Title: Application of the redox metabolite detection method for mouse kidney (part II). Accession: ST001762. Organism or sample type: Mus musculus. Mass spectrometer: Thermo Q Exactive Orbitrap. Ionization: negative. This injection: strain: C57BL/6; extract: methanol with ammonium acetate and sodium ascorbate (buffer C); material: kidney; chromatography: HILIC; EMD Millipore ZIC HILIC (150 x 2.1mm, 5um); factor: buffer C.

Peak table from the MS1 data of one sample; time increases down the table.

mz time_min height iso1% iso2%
338.017 9.41 8.9e4 - -
282.252 9.41 7.0e4 - -
231.099 9.44 3.4e5 - -
341.109 9.44 2.7e5 - -
187.109 9.44 2.7e5 - -
144.975 9.44 1.7e5 - -
219.976 9.44 1.3e5 - -
182.009 9.44 1.0e5 - -
228.997 9.44 9.9e4 - -
88.012 9.44 8.9e4 - -
309.047 9.44 8.6e4 - -
231.051 9.44 7.4e4 - -
682.132 9.44 6.7e4 - -
291.029 9.46 2.3e5 15 -
112.988 9.46 4.0e5 - -
256.095 9.46 2.5e5 - -
286.060 9.46 2.1e5 - -
432.128 9.46 1.4e5 - -
133.087 9.46 1.3e5 - -
253.217 9.46 1.2e5 - -
347.043 9.46 1.1e5 - -
319.048 9.46 1.1e5 - -
163.062 9.46 9.9e4 - -
122.968 9.46 9.8e4 - -
389.034 9.46 9.5e4 - -
254.698 9.46 8.0e4 - -
118.015 9.46 7.7e4 - -
171.066 9.46 7.4e4 - -
311.062 9.46 6.5e4 - -
544.069 9.46 6.2e4 - -
453.074 9.49 2.3e5 15 -
527.082 9.49 1.5e5 29 -
526.073 9.49 1.0e5 - -
481.101 9.49 9.9e4 - -
267.099 9.49 9.7e4 - -
223.109 9.49 9.3e4 - -
344.024 9.49 9.1e4 - -
199.098 9.49 8.1e4 - -
279.233 9.49 7.4e4 - -
653.141 9.49 7.2e4 17 -
